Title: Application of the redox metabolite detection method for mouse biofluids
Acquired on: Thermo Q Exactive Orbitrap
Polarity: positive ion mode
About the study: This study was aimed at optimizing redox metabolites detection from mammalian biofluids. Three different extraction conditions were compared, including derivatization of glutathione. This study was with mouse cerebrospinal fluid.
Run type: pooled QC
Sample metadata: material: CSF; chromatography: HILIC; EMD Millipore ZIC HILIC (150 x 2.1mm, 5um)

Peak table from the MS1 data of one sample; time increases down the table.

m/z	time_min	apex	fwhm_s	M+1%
186.185	11.89	2.6e4	28	-
305.268	11.89	2.5e4	26	-
154.086	11.89	2.3e4	22	-
317.149	11.89	2.2e4	13	-
180.044	11.89	2.2e4	13	-
131.086	11.89	2.0e4	18	-
139.018	11.93	1.2e5	13	-
224.979	11.93	6.0e4	15	-
240.956	11.93	5.4e4	15	-
384.077	11.93	5.0e4	15	-
284.869	11.93	4.9e4	15	-
239.922	11.93	4.3e4	11	-
126.055	11.93	3.8e4	151	-
180.894	11.93	3.1e4	18	-
277.179	11.93	2.9e4	11	-
386.080	11.93	2.7e4	9	-
117.102	11.93	2.6e4	31	-
236.113	11.93	2.5e4	13	-
127.087	11.93	2.5e4	9	-
297.897	11.93	2.0e4	9	-
127.112	11.93	1.9e4	11	-
364.098	11.96	8.2e4	15	-
166.046	11.96	3.0e4	37	-
122.096	11.96	2.4e4	39	-
100.039	11.96	1.6e4	13	-
449.366	12.00	3.7e4	55	-
240.096	12.00	3.1e4	35	-
222.112	12.00	2.3e4	18	-
174.998	12.03	3.0e4	35	-
255.008	12.03	2.0e4	20	-
297.057	12.07	6.6e4	20	-
178.035	12.07	3.2e4	57	-
274.040	12.07	2.8e4	18	-
115.075	12.07	2.6e4	35	-
197.008	12.07	2.5e4	9	-
261.121	12.07	2.5e4	15	-
220.182	12.07	2.2e4	11	-
223.063	12.07	2.1e4	13	-
215.016	12.07	1.7e4	11	-
221.003	12.11	7.5e4	13	-
318.967	12.11	5.3e4	24	-
278.012	12.11	3.8e4	9	-
240.142	12.11	3.6e4	48	-
111.055	12.11	3.2e4	39	-
101.060	12.11	3.1e4	57	-
87.092	12.11	2.8e4	68	-
202.069	12.11	2.4e4	9	-
251.046	12.11	2.2e4	39	-
79.021	12.11	2.1e4	18	-
140.126	12.11	2.0e4	13	-
230.175	12.11	1.9e4	9	-
283.957	12.14	8.3e4	24	-
236.998	12.14	5.4e4	28	-
256.030	12.14	3.5e4	20	-
74.060	12.14	3.1e4	109	-
383.904	12.14	2.9e4	18	-
345.050	12.14	2.8e4	18	-
180.110	12.14	2.6e4	24	-
363.923	12.14	2.5e4	9	-
384.938	12.14	2.5e4	18	-
158.118	12.14	2.3e4	18	-
147.102	12.14	2.1e4	33	-
302.989	12.18	6.0e4	24	-
320.001	12.18	5.9e4	24	-
98.984	12.18	4.4e4	26	-
237.169	12.18	2.5e4	50	-
464.143	12.18	2.5e4	20	-
154.086	12.18	2.3e4	18	-
296.985	12.18	2.2e4	13	-
153.127	12.18	2.1e4	15	-
232.042	12.22	3.6e4	20	-
349.929	12.22	2.9e4	13	-
72.081	12.22	2.9e4	46	-
193.122	12.22	2.7e4	55	-
226.159	12.22	2.6e4	9	-
109.101	12.22	2.5e4	15	-
111.117	12.22	2.4e4	9	-
291.252	12.22	1.9e4	13	-
259.939	12.22	1.7e4	11	-
301.955	12.25	3.6e4	22	-
465.376	12.25	3.3e4	74	-
138.091	12.25	2.7e4	83	-
238.180	12.25	2.2e4	24	-
268.190	12.25	2.2e4	20	-
464.940	12.25	2.2e4	13	-
196.105	12.25	2.1e4	11	-
205.154	12.25	2.1e4	11	-
244.932	12.25	2.0e4	9	-
284.991	12.25	2.0e4	9	-
434.140	12.29	5.5e4	13	-
125.038	12.29	4.1e4	72	-
113.060	12.29	3.7e4	112	-
374.062	12.29	3.3e4	39	-
220.925	12.29	2.4e4	22	-
211.169	12.29	2.2e4	33	-
425.287	12.29	2.0e4	26	-
253.179	12.33	3.9e4	48	-
166.097	12.33	3.4e4	55	-
178.123	12.33	3.3e4	118	-
115.123	12.33	3.2e4	24	-
218.988	12.33	3.2e4	15	-
535.265	12.33	3.1e4	24	-
340.267	12.33	3.0e4	13	-
327.252	12.33	2.9e4	28	-
332.999	12.33	2.7e4	11	-
190.050	12.33	2.6e4	26	-
250.051	12.33	2.5e4	20	-
120.044	12.33	2.5e4	22	-
685.201	12.33	2.4e4	18	-
200.201	12.33	2.4e4	9	-
170.165	12.33	2.3e4	42	-
181.122	12.33	2.3e4	26	-
278.012	12.33	2.3e4	17	-
84.044	12.33	2.2e4	9	-
141.066	12.33	2.2e4	9	-
215.164	12.33	1.9e4	9	-
556.440	12.33	1.8e4	9	-
196.980	12.36	1.9e4	11	-
280.104	12.40	2.6e4	33	-
223.063	12.40	2.3e4	55	-
214.032	12.44	4.4e4	123	-
183.149	12.44	4.2e4	13	-
140.118	12.44	4.1e4	70	-
124.041	12.44	4.1e4	209	-
158.118	12.44	2.6e4	13	-
236.113	12.44	2.3e4	33	-
136.076	12.44	2.1e4	9	-
137.071	12.44	1.7e4	9	-
186.185	12.47	2.9e4	9	-
139.075	12.47	2.8e4	92	-
521.381	12.47	2.6e4	37	-
128.071	12.47	2.5e4	42	-
109.101	12.47	2.5e4	24	-
153.127	12.47	2.1e4	15	-
124.112	12.47	2.1e4	13	-
125.107	12.47	2.1e4	9	-
448.349	12.47	1.7e4	9	-
225.196	12.51	2.9e4	55	-
195.974	12.51	2.8e4	15	-
236.897	12.51	2.4e4	11	-
222.112	12.51	2.0e4	11	-
322.910	12.51	2.0e4	28	-
298.187	12.55	7.2e4	20	-
415.042	12.55	4.1e4	79	-
179.064	12.55	3.1e4	53	-
229.235	12.55	3.0e4	53	-
183.138	12.55	2.9e4	9	-
197.154	12.55	2.7e4	18	-
217.950	12.55	2.6e4	13	-
141.139	12.55	2.5e4	31	-
157.122	12.55	2.3e4	15	-
126.091	12.55	2.1e4	18	-
493.407	12.55	2.0e4	9	-
116.107	12.55	1.9e4	11	-
139.018	12.58	1.2e5	15	-
164.128	12.58	7.9e4	35	-
160.181	12.58	4.5e4	33	-
493.350	12.58	3.1e4	53	-
75.093	12.58	2.7e4	24	-
206.067	12.58	2.6e4	26	-
332.005	12.58	2.5e4	11	-
107.070	12.58	2.5e4	18	-
685.201	12.58	2.5e4	13	-
351.937	12.58	2.2e4	18	-
118.050	12.58	2.2e4	13	-
111.117	12.58	2.1e4	18	-
242.914	12.58	2.1e4	11	-
220.133	12.58	2.0e4	11	-
260.912	12.58	1.9e4	20	-
186.912	12.62	2.8e4	13	-
203.143	12.62	2.7e4	9	-
464.143	12.62	2.4e4	18	-
127.112	12.62	2.1e4	9	-
100.039	12.62	1.7e4	9	-
98.984	12.65	3.3e4	9	-
232.042	12.65	3.3e4	59	-
277.179	12.65	3.2e4	9	-
159.149	12.65	3.0e4	53	-
240.096	12.65	3.0e4	20	-
166.107	12.65	2.9e4	46	-
154.086	12.65	2.7e4	63	-
261.121	12.65	2.6e4	31	-
166.046	12.65	2.2e4	13	-
280.162	12.65	2.0e4	37	-
184.943	12.65	2.0e4	11	-
212.164	12.65	1.9e4	18	-
183.101	12.69	2.3e4	42	-
168.138	12.69	2.0e4	20	-
261.946	12.69	1.9e4	22	-
196.105	12.73	2.9e4	18	-
131.085	12.73	2.1e4	13	-
247.226	12.73	1.9e4	13	-
278.268	12.73	1.6e4	9	-
98.984	12.76	3.9e4	22	-
150.027	12.76	3.3e4	127	-
444.331	12.76	3.2e4	57	-
252.123	12.76	2.5e4	24	-
305.268	12.76	2.3e4	15	-
215.164	12.76	2.3e4	22	-
170.117	12.76	2.2e4	18	-
